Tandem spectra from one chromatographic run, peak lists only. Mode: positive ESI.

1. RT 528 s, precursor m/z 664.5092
mass_to_charge = 115.1117; RelativeIntensity = 509
mass_to_charge = 117.0910; RelativeIntensity = 316
mass_to_charge = 173.1541; RelativeIntensity = 999
mass_to_charge = 231.1959; RelativeIntensity = 276
mass_to_charge = 233.1741; RelativeIntensity = 173
mass_to_charge = 283.2638; RelativeIntensity = 318
mass_to_charge = 309.2794; RelativeIntensity = 158
mass_to_charge = 311.2216; RelativeIntensity = 131
mass_to_charge = 369.2599; RelativeIntensity = 166
mass_to_charge = 371.2395; RelativeIntensity = 187
mass_to_charge = 429.2839; RelativeIntensity = 167
mass_to_charge = 487.3230; RelativeIntensity = 122
mass_to_charge = 661.4644; RelativeIntensity = 182
mass_to_charge = 662.4691; RelativeIntensity = 110

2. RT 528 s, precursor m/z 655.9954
mass_to_charge = 115.1113; RelativeIntensity = 301
mass_to_charge = 117.0917; RelativeIntensity = 501
mass_to_charge = 173.1551; RelativeIntensity = 999
mass_to_charge = 175.1315; RelativeIntensity = 276
mass_to_charge = 231.1992; RelativeIntensity = 305
mass_to_charge = 233.1753; RelativeIntensity = 318
mass_to_charge = 283.2649; RelativeIntensity = 276
mass_to_charge = 369.2621; RelativeIntensity = 164
mass_to_charge = 371.2381; RelativeIntensity = 245
mass_to_charge = 401.2291; RelativeIntensity = 164
mass_to_charge = 429.2817; RelativeIntensity = 235
mass_to_charge = 445.3155; RelativeIntensity = 216
mass_to_charge = 487.3205; RelativeIntensity = 214
mass_to_charge = 653.5646; RelativeIntensity = 179

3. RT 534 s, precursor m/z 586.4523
mass_to_charge = 95.0898; RelativeIntensity = 49
mass_to_charge = 157.1035; RelativeIntensity = 41
mass_to_charge = 301.1450; RelativeIntensity = 55
mass_to_charge = 303.1570; RelativeIntensity = 46
mass_to_charge = 319.1967; RelativeIntensity = 42
mass_to_charge = 329.2089; RelativeIntensity = 94
mass_to_charge = 330.2152; RelativeIntensity = 42
mass_to_charge = 331.1923; RelativeIntensity = 51
mass_to_charge = 397.3436; RelativeIntensity = 49
mass_to_charge = 411.3621; RelativeIntensity = 999
mass_to_charge = 412.3656; RelativeIntensity = 480
mass_to_charge = 413.3675; RelativeIntensity = 55
mass_to_charge = 465.3954; RelativeIntensity = 41
mass_to_charge = 584.4653; RelativeIntensity = 35

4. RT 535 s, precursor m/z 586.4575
mass_to_charge = 159.1180; RelativeIntensity = 84
mass_to_charge = 163.1487; RelativeIntensity = 89
mass_to_charge = 189.1696; RelativeIntensity = 77
mass_to_charge = 301.1786; RelativeIntensity = 115
mass_to_charge = 304.1610; RelativeIntensity = 84
mass_to_charge = 311.1750; RelativeIntensity = 87
mass_to_charge = 329.2098; RelativeIntensity = 85
mass_to_charge = 355.2864; RelativeIntensity = 104
mass_to_charge = 411.3623; RelativeIntensity = 999
mass_to_charge = 412.3650; RelativeIntensity = 254
mass_to_charge = 583.3951; RelativeIntensity = 107
mass_to_charge = 583.4521; RelativeIntensity = 455
mass_to_charge = 584.4563; RelativeIntensity = 395
mass_to_charge = 586.4604; RelativeIntensity = 82

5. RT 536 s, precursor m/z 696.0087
mass_to_charge = 115.1113; RelativeIntensity = 323
mass_to_charge = 117.0913; RelativeIntensity = 195
mass_to_charge = 173.1546; RelativeIntensity = 999
mass_to_charge = 174.1592; RelativeIntensity = 101
mass_to_charge = 231.1968; RelativeIntensity = 293
mass_to_charge = 233.1748; RelativeIntensity = 159
mass_to_charge = 309.2785; RelativeIntensity = 213
mass_to_charge = 311.2920; RelativeIntensity = 94
mass_to_charge = 369.2638; RelativeIntensity = 94
mass_to_charge = 371.2430; RelativeIntensity = 116
mass_to_charge = 387.2664; RelativeIntensity = 97
mass_to_charge = 429.2849; RelativeIntensity = 190
mass_to_charge = 485.3503; RelativeIntensity = 117
mass_to_charge = 679.4568; RelativeIntensity = 106

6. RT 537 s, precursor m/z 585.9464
mass_to_charge = 89.0615; RelativeIntensity = 24
mass_to_charge = 173.1160; RelativeIntensity = 35
mass_to_charge = 227.2034; RelativeIntensity = 25
mass_to_charge = 255.2298; RelativeIntensity = 79
mass_to_charge = 301.1431; RelativeIntensity = 47
mass_to_charge = 301.1842; RelativeIntensity = 28
mass_to_charge = 303.1573; RelativeIntensity = 48
mass_to_charge = 305.1762; RelativeIntensity = 30
mass_to_charge = 329.2070; RelativeIntensity = 55
mass_to_charge = 377.2205; RelativeIntensity = 24
mass_to_charge = 397.3389; RelativeIntensity = 23
mass_to_charge = 411.3595; RelativeIntensity = 78
mass_to_charge = 429.3378; RelativeIntensity = 34
mass_to_charge = 583.4532; RelativeIntensity = 999

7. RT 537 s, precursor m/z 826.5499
mass_to_charge = 89.0618; RelativeIntensity = 496
mass_to_charge = 119.0516; RelativeIntensity = 408
mass_to_charge = 133.0866; RelativeIntensity = 480
mass_to_charge = 147.0445; RelativeIntensity = 480
mass_to_charge = 177.1135; RelativeIntensity = 640
mass_to_charge = 227.2015; RelativeIntensity = 432
mass_to_charge = 255.2313; RelativeIntensity = 496
mass_to_charge = 283.2621; RelativeIntensity = 999
mass_to_charge = 315.2050; RelativeIntensity = 432
mass_to_charge = 377.2096; RelativeIntensity = 416
mass_to_charge = 764.5667; RelativeIntensity = 448
mass_to_charge = 823.5933; RelativeIntensity = 439
mass_to_charge = 824.5476; RelativeIntensity = 432
mass_to_charge = 826.5477; RelativeIntensity = 504

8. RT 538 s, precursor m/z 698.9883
mass_to_charge = 115.1119; RelativeIntensity = 17
mass_to_charge = 117.0908; RelativeIntensity = 8
mass_to_charge = 173.1541; RelativeIntensity = 50
mass_to_charge = 174.1571; RelativeIntensity = 7
mass_to_charge = 185.1337; RelativeIntensity = 9
mass_to_charge = 231.1969; RelativeIntensity = 19
mass_to_charge = 311.2195; RelativeIntensity = 15
mass_to_charge = 369.2599; RelativeIntensity = 9
mass_to_charge = 371.2427; RelativeIntensity = 12
mass_to_charge = 417.2249; RelativeIntensity = 10
mass_to_charge = 427.3023; RelativeIntensity = 9
mass_to_charge = 429.2800; RelativeIntensity = 14
mass_to_charge = 485.3392; RelativeIntensity = 8
mass_to_charge = 698.9880; RelativeIntensity = 999

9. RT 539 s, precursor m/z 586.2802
mass_to_charge = 89.0635; RelativeIntensity = 76
mass_to_charge = 111.1157; RelativeIntensity = 90
mass_to_charge = 167.0533; RelativeIntensity = 119
mass_to_charge = 225.0486; RelativeIntensity = 80
mass_to_charge = 255.2314; RelativeIntensity = 98
mass_to_charge = 283.1799; RelativeIntensity = 80
mass_to_charge = 283.2671; RelativeIntensity = 86
mass_to_charge = 299.1647; RelativeIntensity = 86
mass_to_charge = 303.1581; RelativeIntensity = 82
mass_to_charge = 329.2111; RelativeIntensity = 167
mass_to_charge = 334.1836; RelativeIntensity = 80
mass_to_charge = 411.3615; RelativeIntensity = 183
mass_to_charge = 583.4536; RelativeIntensity = 999
mass_to_charge = 584.4576; RelativeIntensity = 671

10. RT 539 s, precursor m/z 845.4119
mass_to_charge = 89.0597; RelativeIntensity = 379
mass_to_charge = 119.0530; RelativeIntensity = 517
mass_to_charge = 133.0862; RelativeIntensity = 999
mass_to_charge = 145.0690; RelativeIntensity = 190
mass_to_charge = 147.0477; RelativeIntensity = 465
mass_to_charge = 159.1032; RelativeIntensity = 221
mass_to_charge = 163.0799; RelativeIntensity = 472
mass_to_charge = 167.0555; RelativeIntensity = 258
mass_to_charge = 177.1128; RelativeIntensity = 444
mass_to_charge = 189.0959; RelativeIntensity = 280
mass_to_charge = 207.1052; RelativeIntensity = 660
mass_to_charge = 239.0958; RelativeIntensity = 206
mass_to_charge = 251.1319; RelativeIntensity = 401
mass_to_charge = 843.5635; RelativeIntensity = 203

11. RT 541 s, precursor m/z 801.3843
mass_to_charge = 89.0596; RelativeIntensity = 463
mass_to_charge = 115.0753; RelativeIntensity = 188
mass_to_charge = 119.0525; RelativeIntensity = 776
mass_to_charge = 133.0859; RelativeIntensity = 999
mass_to_charge = 147.0480; RelativeIntensity = 745
mass_to_charge = 163.0787; RelativeIntensity = 570
mass_to_charge = 167.0563; RelativeIntensity = 196
mass_to_charge = 177.1125; RelativeIntensity = 372
mass_to_charge = 189.0942; RelativeIntensity = 207
mass_to_charge = 207.1059; RelativeIntensity = 543
mass_to_charge = 239.0959; RelativeIntensity = 325
mass_to_charge = 251.1320; RelativeIntensity = 459
mass_to_charge = 299.0642; RelativeIntensity = 200
mass_to_charge = 355.0712; RelativeIntensity = 236

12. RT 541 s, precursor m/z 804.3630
mass_to_charge = 89.0588; RelativeIntensity = 53
mass_to_charge = 119.0525; RelativeIntensity = 53
mass_to_charge = 133.0859; RelativeIntensity = 108
mass_to_charge = 147.0481; RelativeIntensity = 79
mass_to_charge = 163.0779; RelativeIntensity = 52
mass_to_charge = 167.0564; RelativeIntensity = 35
mass_to_charge = 177.1133; RelativeIntensity = 45
mass_to_charge = 207.1078; RelativeIntensity = 59
mass_to_charge = 225.0419; RelativeIntensity = 31
mass_to_charge = 239.0969; RelativeIntensity = 47
mass_to_charge = 251.1309; RelativeIntensity = 40
mass_to_charge = 801.5519; RelativeIntensity = 46
mass_to_charge = 802.5596; RelativeIntensity = 42
mass_to_charge = 804.3615; RelativeIntensity = 999

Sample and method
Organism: Homo sapiens
Instrument: maXis
Run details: time: clinic visit; side: Left; clinical group: transplant recipients, chronic illness; material: hand skin swab; method: reverse phase C18, ESI positive, maXis Impact HD; extract: methanol 100%; treatment: immunosuppressant therapy after organ transplant
Title: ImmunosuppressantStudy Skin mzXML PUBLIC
